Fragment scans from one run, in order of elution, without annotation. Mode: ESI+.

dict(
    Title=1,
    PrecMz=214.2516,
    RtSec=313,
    peakList=[(98.0996,167),(108.9525,137),(121.0985,109),(155.1449,120),(179.0834,123),(205.8423,17),(214.2507,999)]
)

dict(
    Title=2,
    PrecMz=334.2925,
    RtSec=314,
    peakList=[(110.9602,62),(113.0540,402),(178.1577,381),(187.1139,505),(213.2377,340),(270.2902,463),(296.2682,536),(298.2791,371),(312.3279,598),(314.2901,350),(315.9047,185),(316.2828,515),(329.3457,206),(332.1618,124),(332.3178,227),(334.2939,999)]
)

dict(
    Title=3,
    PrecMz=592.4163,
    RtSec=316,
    peakList=[(136.9225,251),(142.9448,280),(222.0846,245),(289.1517,228),(303.1977,308),(305.1659,274),(311.1274,999),(312.1170,474),(321.7580,234),(325.2596,245),(326.2658,959),(327.1119,285),(343.1333,223),(385.2027,251),(401.2613,257),(417.2859,297),(421.7170,274),(577.3076,245)]
)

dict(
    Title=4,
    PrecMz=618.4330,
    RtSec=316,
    peakList=[(120.0212,267),(181.9689,213),(211.2371,179),(217.9780,179),(230.2497,247),(235.8188,228),(257.2676,179),(278.8882,175),(307.1230,223),(311.1274,669),(312.1221,175),(332.9532,247),(352.2842,999),(353.2965,175),(357.2071,189),(535.3791,204),(594.3895,194),(615.3044,267)]
)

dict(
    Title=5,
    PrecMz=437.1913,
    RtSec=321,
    peakList=[(82.9339,66),(91.0515,65),(207.0063,66),(211.1417,100),(221.1454,94),(227.2366,68),(265.0641,103),(321.1978,70),(331.1037,70),(343.1260,59),(355.1300,77),(366.1322,77),(407.4327,62),(417.2087,57),(417.2927,71),(435.2297,68),(435.2829,117),(437.1902,999)]
)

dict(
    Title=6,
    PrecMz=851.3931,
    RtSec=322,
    peakList=[(236.0359,314),(247.2662,371),(256.9549,429),(268.2604,429),(285.7235,281),(341.1343,330),(342.9527,454),(388.9777,305),(425.3995,281),(437.1953,999),(438.1939,355),(439.1996,330),(505.2731,297),(564.2365,347),(594.2393,355),(607.3229,322),(807.9902,570),(808.9869,314)]
)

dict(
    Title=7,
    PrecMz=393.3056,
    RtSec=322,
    peakList=[(110.0750,133),(140.1862,89),(167.0310,69),(199.9770,92),(202.9857,92),(267.1716,73),(268.7877,67),(269.2643,77),(290.2408,89),(291.2475,67),(297.1911,67),(307.1165,110),(311.1300,194),(335.3077,75),(343.2407,71),(346.2858,85),(374.1662,119),(393.3055,999)]
)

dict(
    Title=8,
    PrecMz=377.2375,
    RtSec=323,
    peakList=[(110.0714,129),(111.1073,126),(143.1521,132),(151.0449,117),(155.1427,123),(156.0737,117),(203.1417,123),(214.0701,111),(221.9485,111),(237.2241,150),(271.2773,129),(311.1226,412),(312.1245,175),(350.2564,108),(359.1437,126),(367.2684,171),(375.2288,99),(377.2397,999)]
)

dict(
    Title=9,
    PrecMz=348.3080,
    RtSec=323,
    peakList=[(79.0403,428),(93.1258,384),(95.9044,637),(137.1021,307),(185.9237,417),(273.1549,428),(289.1454,428),(305.1142,384),(306.0988,406),(311.1248,999),(323.1237,406),(329.1369,373),(330.3123,450),(332.3257,461),(341.1317,450),(346.3006,176),(348.3075,538)]
)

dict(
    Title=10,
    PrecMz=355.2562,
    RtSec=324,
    peakList=[(129.0668,199),(130.0506,483),(135.1168,246),(147.0704,114),(157.1572,151),(191.1791,185),(209.1826,213),(229.1039,161),(251.9676,151),(257.9165,128),(276.8152,71),(278.7059,71),(311.1267,237),(312.1329,999),(312.3275,99),(313.1299,227),(314.1285,161),(338.2259,128)]
)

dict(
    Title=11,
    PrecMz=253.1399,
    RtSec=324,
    peakList=[(121.0265,160),(149.1335,240),(167.1057,193),(179.1104,80),(185.2270,94),(191.1269,217),(191.1764,184),(195.0930,160),(213.1829,151),(253.1436,999)]
)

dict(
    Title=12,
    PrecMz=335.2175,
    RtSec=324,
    peakList=[(172.8898,112),(207.1011,137),(219.1701,54),(232.8486,103),(250.8504,17),(282.1354,135),(314.3049,77),(335.2193,999)]
)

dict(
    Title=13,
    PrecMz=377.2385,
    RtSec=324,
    peakList=[(180.9638,260),(194.9123,337),(216.0169,298),(219.1229,221),(253.1347,195),(253.2202,260),(269.1566,246),(295.1907,246),(306.9910,240),(310.2181,214),(311.1261,603),(311.2391,305),(313.2649,227),(326.7006,201),(337.9149,227),(375.2233,292),(375.3221,292),(377.2338,999)]
)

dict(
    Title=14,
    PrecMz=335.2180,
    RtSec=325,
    peakList=[(267.8748,235),(299.8148,200),(300.2181,269),(316.2061,313),(316.3158,460),(320.2216,304),(333.1498,478),(333.1996,452),(333.2770,313),(335.2225,999)]
)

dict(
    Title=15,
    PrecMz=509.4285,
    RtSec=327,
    peakList=[(208.9613,239),(210.0618,367),(235.1046,316),(244.2370,410),(263.1594,282),(265.1786,350),(266.1794,333),(266.2072,999),(267.2108,324),(314.2767,324),(351.2965,205),(360.2952,359),(377.2023,350),(441.1841,282),(485.2237,418),(489.3316,222),(506.3392,230),(507.2884,273)]
)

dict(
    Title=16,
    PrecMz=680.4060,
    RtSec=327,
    peakList=[(139.0104,170),(163.9560,170),(199.1729,170),(268.2692,207),(271.1652,203),(290.2397,212),(309.9834,193),(336.2997,161),(351.2971,999),(352.2771,175),(403.2539,235),(438.2063,166),(520.2680,152),(584.3260,166),(595.2643,175),(626.3992,184),(641.4221,161),(676.2913,170)]
)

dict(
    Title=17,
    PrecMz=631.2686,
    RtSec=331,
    peakList=[(215.1315,388),(241.2384,396),(244.1375,405),(318.3014,603),(323.2240,405),(337.0975,620),(343.1353,388),(347.1866,370),(351.3040,396),(352.2970,388),(359.1552,396),(383.2372,405),(429.2265,388),(513.3004,396),(547.2856,396),(575.4022,370),(593.2433,999),(595.3227,370)]
)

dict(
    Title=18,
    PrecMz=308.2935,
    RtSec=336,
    peakList=[(142.9409,999),(145.0444,309),(153.0574,536),(238.0649,336),(242.0769,318),(249.0663,300),(251.7370,363),(267.1873,390),(267.2270,372),(268.1909,318),(276.2922,518),(287.1926,300),(290.2068,427),(290.8843,327),(302.7686,418),(306.1721,363),(306.2163,572),(308.2967,645)]
)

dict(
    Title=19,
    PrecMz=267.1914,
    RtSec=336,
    peakList=[(87.9599,307),(111.0798,290),(123.1156,290),(128.9493,227),(133.1001,290),(144.0943,329),(161.1369,238),(178.0599,216),(193.1602,255),(209.1541,255),(222.1028,261),(222.8777,227),(229.1973,488),(231.1419,227),(248.2221,250),(249.1543,221),(265.1767,999),(265.2162,477)]
)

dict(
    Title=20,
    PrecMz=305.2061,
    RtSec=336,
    peakList=[(79.0598,155),(115.0075,58),(136.9205,152),(173.9566,39),(214.9885,121),(239.1563,82),(241.2323,121),(254.2792,58),(267.2010,128),(287.2061,155),(287.2298,100),(297.1706,79),(303.1914,103),(303.2399,128),(303.2815,161),(305.2083,999)]
)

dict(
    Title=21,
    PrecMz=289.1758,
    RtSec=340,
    peakList=[(159.0567,180),(189.1645,133),(213.1654,156),(219.0139,23),(230.0990,137),(247.8521,160),(254.0696,226),(287.1149,47),(287.1992,180),(287.3173,121),(289.1759,999)]
)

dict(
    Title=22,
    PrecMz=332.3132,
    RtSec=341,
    peakList=[(167.0748,158),(230.9725,185),(253.2113,281),(254.2157,139),(268.2626,135),(281.2435,143),(293.0846,170),(296.2141,201),(296.2967,185),(297.3047,177),(307.1305,150),(312.2195,228),(312.2652,166),(314.3074,413),(315.3216,162),(328.7399,131),(330.3282,301),(332.3164,999)]
)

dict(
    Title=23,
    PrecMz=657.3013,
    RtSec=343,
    peakList=[(142.9392,291),(247.1319,188),(253.2111,195),(275.2014,191),(301.1776,165),(321.3087,188),(325.1329,165),(333.1825,165),(352.2520,168),(355.1449,413),(356.1551,165),(473.2115,168),(490.0052,180),(549.9704,199),(579.3607,543),(598.7410,222),(655.3705,210),(657.3036,999)]
)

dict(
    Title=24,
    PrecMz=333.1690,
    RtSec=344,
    peakList=[(84.9526,42),(93.9187,61),(97.9047,50),(127.1541,56),(222.1827,46),(225.1324,40),(253.2144,999),(253.9870,48),(254.2157,260),(255.8587,40),(271.2436,49),(296.2960,44),(313.1852,47),(314.3100,76),(315.2368,51),(316.2200,43),(331.1799,39),(331.2343,51)]
)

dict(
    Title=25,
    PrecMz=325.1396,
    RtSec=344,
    peakList=[(109.1459,86),(110.9939,61),(125.0932,86),(142.9385,241),(186.1272,139),(278.2639,106),(291.7094,69),(300.2420,57),(302.6748,65),(307.2558,118),(309.2266,63),(323.2176,161),(325.1402,999)]
)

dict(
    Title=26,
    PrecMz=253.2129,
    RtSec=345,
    peakList=[(107.0889,307),(123.0780,293),(125.1289,342),(126.0501,257),(129.0916,350),(135.1167,328),(147.1154,649),(151.1427,257),(157.0249,321),(165.1278,264),(169.1288,350),(177.1552,293),(191.1735,378),(216.9539,271),(217.1907,535),(236.2094,307),(251.1877,278),(253.2136,999)]
)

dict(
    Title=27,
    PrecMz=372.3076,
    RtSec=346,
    peakList=[(85.0646,50),(147.1180,50),(161.9667,53),(193.1657,52),(250.8820,57),(253.2157,822),(254.2169,160),(261.2708,59),(268.2601,96),(268.3018,54),(305.1873,61),(313.2368,156),(314.2374,51),(333.1660,53),(356.1666,52),(370.2743,50),(370.3524,78),(372.3082,999)]
)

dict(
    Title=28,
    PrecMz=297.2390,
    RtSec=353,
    peakList=[(163.1464,86),(172.1002,44),(227.1827,94),(239.2237,131),(251.1876,86),(256.2409,115),(257.2454,86),(258.2456,99),(275.2574,86),(281.2513,131),(281.3367,34),(282.2321,58),(282.2555,60),(282.2856,133),(294.2064,86),(295.1898,188),(295.2300,314),(297.2396,999)]
)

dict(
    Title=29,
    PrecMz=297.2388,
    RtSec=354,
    peakList=[(119.0855,119),(129.0915,156),(195.1595,98),(198.1011,128),(206.9434,156),(209.9087,116),(211.0637,131),(211.2083,95),(219.2170,95),(231.2112,104),(239.2299,95),(252.1948,125),(255.2351,107),(257.2454,202),(278.2041,125),(281.2491,419),(295.2026,147),(297.2386,999)]
)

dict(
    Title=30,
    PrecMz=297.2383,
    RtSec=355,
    peakList=[(97.9815,165),(137.1254,115),(153.1288,162),(178.8414,199),(199.1784,148),(214.8162,121),(218.2046,159),(218.7517,138),(226.0412,135),(237.2179,111),(241.1424,159),(243.1121,125),(257.2441,260),(277.2191,172),(279.1013,132),(281.2455,115),(293.7425,138),(297.2390,999)]
)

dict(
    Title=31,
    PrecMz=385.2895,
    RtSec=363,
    peakList=[(129.0654,506),(226.1549,402),(251.1624,506),(267.2261,506),(282.2826,689),(285.3301,402),(317.1976,551),(327.2401,494),(342.1573,379),(358.1032,276),(383.2407,402),(383.2835,999),(383.3186,563)]
)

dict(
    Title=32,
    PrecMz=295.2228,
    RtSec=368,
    peakList=[(109.0983,268),(137.1372,327),(151.1501,261),(156.8728,209),(203.1019,274),(249.2137,307),(257.2438,346),(261.1837,215),(267.1520,255),(268.0702,346),(274.2941,235),(277.2025,307),(279.2309,353),(280.3095,261),(293.1424,340),(293.1956,679),(293.2109,731),(295.2247,999)]
)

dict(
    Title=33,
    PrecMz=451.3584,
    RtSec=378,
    peakList=[(154.9346,641),(170.2022,641),(177.1140,924),(188.9211,581),(190.0800,537),(276.1600,820),(283.1744,731),(284.1785,611),(301.2697,999),(339.1558,716),(358.1677,760),(366.1024,537),(382.9918,671),(407.3611,641),(409.1466,611),(421.7260,716),(422.1716,626),(434.2739,567)]
)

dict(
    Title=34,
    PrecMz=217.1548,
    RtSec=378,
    peakList=[(201.1807,950),(215.0875,999)]
)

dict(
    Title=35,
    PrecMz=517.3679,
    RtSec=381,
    peakList=[(125.0910,160),(136.9203,143),(195.1040,166),(238.0462,106),(265.1032,100),(266.1575,128),(346.2560,137),(382.1972,134),(451.1472,117),(454.0518,103),(497.3103,117),(509.6808,114),(514.2021,123),(514.3624,123),(515.2840,168),(515.3582,188),(515.6248,111),(517.3707,999)]
)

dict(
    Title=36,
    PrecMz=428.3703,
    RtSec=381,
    peakList=[(93.0816,65),(113.0626,64),(135.1237,89),(137.0554,67),(144.0942,62),(215.0204,89),(226.9511,101),(305.1245,64),(309.2782,633),(310.2965,69),(346.1264,69),(384.3520,62),(388.1540,65),(401.1779,67),(409.2710,69),(418.4947,64),(426.3571,356),(428.3741,999)]
)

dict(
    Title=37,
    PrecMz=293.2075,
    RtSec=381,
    peakList=[(153.0869,217),(184.0720,223),(191.2038,212),(208.1448,171),(221.1485,186),(229.1821,166),(231.2083,248),(237.1290,202),(249.3049,78),(249.7450,93),(250.0785,124),(259.2061,316),(276.0836,186),(277.2181,678),(289.8225,248),(291.1995,404),(291.2406,176),(293.2072,999)]
)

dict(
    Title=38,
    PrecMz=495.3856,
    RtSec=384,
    peakList=[(103.9972,333),(114.1338,268),(133.0843,513),(177.1154,289),(219.1284,197),(221.1328,273),(227.1975,284),(239.1589,229),(257.0984,218),(258.2486,202),(301.2946,207),(327.1993,229),(364.2950,218),(391.1434,229),(429.1555,197),(456.3061,197),(489.6873,202),(495.3873,999)]
)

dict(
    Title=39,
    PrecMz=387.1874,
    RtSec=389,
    peakList=[(95.0854,281),(133.0845,270),(162.0829,299),(232.1291,258),(252.1626,603),(263.1433,270),(298.2473,276),(320.2353,293),(329.1762,356),(336.2062,276),(336.2306,350),(337.2270,287),(339.1779,276),(371.1689,270),(384.6807,344),(385.2919,626),(385.3684,327),(387.1852,999)]
)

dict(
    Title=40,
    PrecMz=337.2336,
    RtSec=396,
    peakList=[(229.0375,749),(271.1618,682),(275.2047,545),(295.2180,522),(317.8503,999),(327.3915,409),(327.7085,908),(329.8196,818),(335.1336,409),(335.2164,613),(335.2492,591)]
)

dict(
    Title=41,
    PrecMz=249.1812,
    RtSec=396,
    peakList=[(83.0827,240),(135.0543,390),(149.0871,329),(181.1190,335),(203.1473,349),(216.0549,226),(224.8310,34),(233.7910,219),(249.1791,999)]
)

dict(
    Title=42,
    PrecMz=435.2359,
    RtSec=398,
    peakList=[(152.0642,72),(182.1195,65),(197.2142,99),(220.0371,68),(277.1495,54),(321.2293,64),(331.6801,60),(355.2804,999),(356.2838,331),(357.2790,57),(365.2680,65),(369.1626,58),(370.2686,53),(416.1934,68),(432.2829,64),(433.2888,54),(433.3202,109),(435.2301,328)]
)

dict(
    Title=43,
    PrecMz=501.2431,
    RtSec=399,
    peakList=[(123.9362,58),(142.9350,77),(188.1011,53),(210.1194,45),(223.0945,53),(232.1293,52),(256.1773,47),(345.2421,46),(383.1940,60),(397.2982,58),(419.3176,44),(436.1856,50),(461.3159,46),(468.2997,56),(468.8056,86),(483.3138,45),(498.8046,51),(501.2459,999)]
)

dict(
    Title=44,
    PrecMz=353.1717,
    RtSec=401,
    peakList=[(80.9073,49),(131.0891,71),(142.9357,151),(144.0415,65),(187.0351,57),(195.1427,65),(213.1826,51),(225.1203,69),(261.0934,65),(297.2798,61),(312.2155,53),(313.1833,51),(332.3288,79),(338.3412,134),(344.2254,49),(350.3304,86),(350.8745,72),(353.1723,999)]
)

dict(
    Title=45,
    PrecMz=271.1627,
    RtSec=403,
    peakList=[(95.0836,110),(122.0732,97),(153.1313,107),(164.0758,125),(183.8156,61),(189.1645,120),(191.1791,89),(210.2060,112),(213.0870,120),(225.1893,122),(225.2258,133),(226.9879,92),(231.0874,48),(237.1873,97),(243.1923,87),(256.2124,66),(269.2120,74),(271.1648,999)]
)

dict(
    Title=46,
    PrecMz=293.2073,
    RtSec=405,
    peakList=[(90.9775,75),(92.9856,90),(113.0754,73),(135.0890,79),(158.9642,77),(209.0820,73),(226.9488,71),(233.1493,75),(252.2044,79),(262.2044,50),(265.1486,71),(273.2061,82),(277.2158,48),(282.2289,77),(282.9918,36),(291.2338,52),(291.2712,94),(293.2070,999)]
)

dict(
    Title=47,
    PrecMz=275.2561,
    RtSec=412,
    peakList=[(107.0703,845),(108.0715,865),(214.2243,999),(230.0716,730),(231.9320,787),(269.0452,769)]
)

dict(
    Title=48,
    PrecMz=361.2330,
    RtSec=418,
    peakList=[(83.0899,83),(119.8491,88),(121.0330,63),(147.1251,95),(153.1041,97),(158.9638,70),(199.8559,62),(205.1949,77),(230.1956,77),(259.1528,79),(279.1611,63),(299.2658,153),(316.3051,88),(323.1880,62),(339.9777,81),(358.3704,72),(359.3100,70),(361.2349,999)]
)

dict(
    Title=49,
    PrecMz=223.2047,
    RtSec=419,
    peakList=[(97.1029,469),(107.0807,742),(109.0337,439),(111.0863,726),(121.1041,817),(125.1311,348),(140.9909,605),(181.0547,696),(190.0826,756),(197.8576,756),(205.1909,999),(206.1954,560),(221.0805,560),(221.1516,590)]
)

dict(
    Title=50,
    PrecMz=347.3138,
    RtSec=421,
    peakList=[(133.0850,189),(134.0915,216),(135.1121,126),(151.0955,999),(196.2510,153),(198.2273,180),(248.1780,171),(274.2315,153),(285.2798,149),(302.1592,153),(307.2210,211),(307.2489,149),(331.2670,158),(337.2199,225),(345.1459,135),(345.2410,166),(345.3160,130),(347.3108,180)]
)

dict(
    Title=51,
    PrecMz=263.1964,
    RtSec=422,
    peakList=[(223.1004,999),(224.2076,673),(245.2300,163),(259.9115,611),(261.1032,693),(261.1124,673),(261.1805,897)]
)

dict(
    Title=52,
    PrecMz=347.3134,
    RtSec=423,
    peakList=[(134.0915,489),(146.9248,184),(147.0068,510),(150.0656,418),(151.0946,999),(152.1010,448),(208.9468,357),(213.0811,377),(281.1967,459),(285.1756,316),(295.2351,296),(299.1637,224),(304.1137,642),(305.1419,510),(309.2478,438),(345.2308,632),(345.2581,357),(345.2939,173)]
)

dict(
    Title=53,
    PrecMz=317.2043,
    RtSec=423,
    peakList=[(141.1611,95),(146.9055,93),(149.0555,71),(165.8114,63),(218.7577,86),(223.1004,76),(227.2368,71),(238.2337,80),(251.2035,67),(253.0903,72),(257.1913,107),(268.0279,107),(271.1487,92),(275.1834,76),(301.1913,71),(315.2677,72),(315.3572,65),(317.2066,999)]
)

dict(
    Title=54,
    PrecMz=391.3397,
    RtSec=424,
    peakList=[(116.8869,241),(127.1474,283),(133.0885,283),(139.1183,247),(149.0215,253),(151.0963,283),(177.1129,319),(195.1246,782),(248.8338,295),(262.2076,289),(285.2833,470),(321.2367,241),(323.1737,241),(347.3273,289),(353.2426,247),(389.2426,271),(389.2921,530),(391.3455,999)]
)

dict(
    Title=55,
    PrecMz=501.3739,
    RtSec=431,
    peakList=[(132.9553,69),(210.1106,73),(226.9538,135),(243.1182,62),(273.1786,173),(342.6876,73),(365.2837,77),(371.3301,72),(378.3044,62),(391.1792,62),(431.3646,91),(435.1967,75),(436.1938,80),(441.8695,72),(447.1400,80),(498.3494,78),(499.3885,85),(501.3775,999)]
)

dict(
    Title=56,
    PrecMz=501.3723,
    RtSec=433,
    peakList=[(109.1003,118),(176.1740,70),(226.9455,85),(234.1504,98),(282.8447,77),(364.9077,72),(367.1942,103),(379.1532,61),(398.3769,101),(399.1598,98),(407.2004,77),(435.1772,87),(436.5145,50),(462.8223,146),(481.2206,68),(498.3678,63),(499.3646,79),(501.3748,999)]
)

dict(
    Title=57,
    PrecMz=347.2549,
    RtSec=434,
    peakList=[(125.0977,104),(134.1307,77),(141.0168,54),(164.8925,76),(172.0036,65),(184.2043,59),(223.1896,56),(267.1487,41),(273.1318,63),(280.1463,31),(285.1790,72),(304.2629,61),(308.1986,90),(309.2652,65),(316.8929,43),(333.0298,85),(345.1607,52),(347.2576,999)]
)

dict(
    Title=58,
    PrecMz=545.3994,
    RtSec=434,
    peakList=[(111.9880,233),(164.1114,204),(220.9414,204),(288.2018,238),(296.1591,210),(331.2199,238),(337.2162,278),(356.2188,301),(414.7045,221),(439.2503,318),(439.7635,307),(481.3642,227),(513.3134,238),(524.6075,284),(525.2596,238),(525.5151,380),(534.6614,204),(545.4037,999)]
)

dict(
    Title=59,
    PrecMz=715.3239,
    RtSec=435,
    peakList=[(214.1545,65),(265.1000,59),(503.4320,57),(527.3951,155),(528.4004,77),(551.9698,63),(567.3948,72),(568.3670,68),(603.3345,83),(624.9848,61),(633.4543,382),(634.4542,160),(647.3401,999),(648.3425,341),(649.3423,148),(650.3380,86),(665.3727,59),(713.4557,65)]
)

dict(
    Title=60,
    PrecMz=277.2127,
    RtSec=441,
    peakList=[(88.8656,91),(120.0410,105),(137.9611,84),(174.1272,71),(243.2271,96),(270.1174,43),(270.9260,135),(274.1394,96),(277.2153,999)]
)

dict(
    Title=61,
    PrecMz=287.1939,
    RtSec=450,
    peakList=[(90.8730,89),(95.9841,103),(100.1008,130),(129.0982,103),(138.1385,140),(170.1187,85),(226.2234,101),(227.2244,96),(237.3003,117),(242.2095,87),(243.2282,107),(244.2334,268),(261.2338,101),(281.9844,89),(285.0609,85),(285.1785,55),(285.2860,55),(287.1965,999)]
)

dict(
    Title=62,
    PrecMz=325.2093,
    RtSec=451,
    peakList=[(138.9609,95),(156.0958,137),(219.2050,82),(245.2141,102),(271.7123,114),(277.2164,242),(284.2080,86),(285.2828,95),(287.1961,112),(292.2022,84),(298.2689,84),(306.3735,86),(307.1787,116),(322.2436,191),(322.9193,91),(323.1983,93),(323.2567,84),(325.2139,999)]
)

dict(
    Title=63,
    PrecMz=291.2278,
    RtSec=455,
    peakList=[(158.9661,348),(233.8880,426),(251.2599,426),(271.2368,365),(273.2169,374),(289.1280,556),(291.2250,999)]
)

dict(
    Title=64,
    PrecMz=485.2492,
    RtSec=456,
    peakList=[(123.9626,95),(226.9515,61),(227.2005,90),(251.2346,69),(345.7743,61),(349.2694,74),(371.2186,183),(373.2306,90),(415.2716,69),(426.3234,71),(447.2363,85),(478.3466,96),(479.3439,79),(481.8020,85),(482.2937,79),(482.8057,88),(483.3752,122),(485.2530,999)]
)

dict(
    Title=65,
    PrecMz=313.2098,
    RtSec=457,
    peakList=[(107.0929,142),(129.0937,151),(135.0494,125),(135.1096,122),(139.9268,128),(167.1465,128),(179.1421,122),(189.1560,139),(215.2099,171),(243.1242,125),(250.2231,154),(252.2431,192),(267.9786,142),(285.2425,314),(311.1221,148),(311.1308,212),(311.1689,134),(313.2122,999)]
)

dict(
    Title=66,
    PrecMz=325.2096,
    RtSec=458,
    peakList=[(95.0855,42),(133.1069,53),(147.1182,37),(151.1037,44),(163.1440,60),(166.1294,41),(173.7990,38),(186.2007,46),(191.1764,36),(219.2113,43),(235.0957,36),(240.2316,40),(244.2151,54),(247.1632,38),(279.2299,77),(280.2341,37),(300.3389,61),(325.2100,999)]
)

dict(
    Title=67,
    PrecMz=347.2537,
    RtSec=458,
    peakList=[(122.1458,17),(184.8614,25),(191.8043,19),(205.1608,21),(222.8687,18),(244.1903,25),(272.0180,16),(291.2441,23),(301.1431,23),(304.2735,21),(305.2463,18),(318.3936,19),(324.7393,30),(342.7505,22),(345.1556,19),(345.2385,138),(345.3827,20),(347.2567,999)]
)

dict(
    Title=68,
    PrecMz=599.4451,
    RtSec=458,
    peakList=[(218.1782,75),(272.2872,85),(276.1665,73),(288.0296,85),(325.2182,81),(332.1589,86),(337.2157,126),(359.2230,68),(433.3348,81),(445.2882,113),(445.7903,168),(482.3475,70),(529.2831,168),(529.9962,98),(530.2641,100),(554.1559,90),(596.6868,68),(599.4480,999)]
)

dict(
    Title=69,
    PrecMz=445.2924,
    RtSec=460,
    peakList=[(226.9521,94),(316.2205,119),(325.2670,116),(331.1588,137),(337.2715,122),(338.1896,128),(363.2861,128),(369.3122,152),(383.3270,100),(423.2070,140),(434.2886,122),(442.2259,91),(442.4478,73),(443.2184,97),(443.2640,143),(443.3190,134),(443.3549,125),(445.2922,999)]
)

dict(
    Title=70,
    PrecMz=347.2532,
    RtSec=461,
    peakList=[(84.0963,31),(147.1180,38),(186.1926,36),(211.1797,42),(229.2547,33),(280.8700,39),(284.2356,28),(294.9858,28),(296.3170,39),(300.9189,36),(314.1195,45),(321.2853,39),(327.2838,61),(329.2672,27),(345.1648,37),(345.2382,88),(345.2794,38),(347.2567,999)]
)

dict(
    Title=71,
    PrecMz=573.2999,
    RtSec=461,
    peakList=[(142.9355,101),(147.9157,42),(178.0520,51),(239.0948,47),(243.1185,44),(245.1524,50),(289.0982,38),(293.2382,42),(313.2651,45),(347.2646,52),(405.3094,79),(453.3524,94),(454.3929,39),(455.3171,46),(469.3556,80),(470.3502,45),(570.5334,68),(573.3030,999)]
)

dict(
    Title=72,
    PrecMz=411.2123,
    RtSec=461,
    peakList=[(142.9386,52),(149.0095,49),(195.1153,54),(250.1764,44),(259.1263,45),(266.7589,61),(280.9834,45),(283.9706,59),(301.2100,60),(313.2017,73),(341.2674,52),(345.2314,54),(371.1636,60),(393.1978,54),(408.3460,57),(409.1870,60),(409.2912,48),(411.2136,999)]
)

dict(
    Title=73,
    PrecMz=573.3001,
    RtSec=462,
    peakList=[(142.9381,56),(151.0375,46),(152.1378,69),(227.9573,57),(252.1664,51),(263.8149,52),(315.2157,52),(377.0048,51),(409.3192,50),(420.2308,48),(437.1966,53),(449.3859,49),(493.3498,62),(515.4077,56),(534.8315,53),(555.4493,47),(571.3440,51),(573.3024,999)]
)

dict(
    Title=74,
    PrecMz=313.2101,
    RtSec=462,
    peakList=[(121.0987,97),(221.2254,73),(221.8861,84),(231.2082,84),(233.1947,91),(234.2384,95),(245.1520,62),(257.2710,69),(259.9500,106),(274.1787,93),(279.2308,91),(296.8067,27),(310.1933,69),(311.1229,62),(311.2410,133),(311.2514,82),(313.2113,999)]
)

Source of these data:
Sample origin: Homo sapiens
Instrument: maXis
Preparation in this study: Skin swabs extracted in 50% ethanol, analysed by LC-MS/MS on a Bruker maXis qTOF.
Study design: Skin swab samples were collected from 17 facial spots of one volunteer every day for 10 days to map the skin surface chemistry over time. Beauty products used by the subject were also analysed to relate skin molecules to product exposure.
Material: facial skin swab
Time: day 9
Project: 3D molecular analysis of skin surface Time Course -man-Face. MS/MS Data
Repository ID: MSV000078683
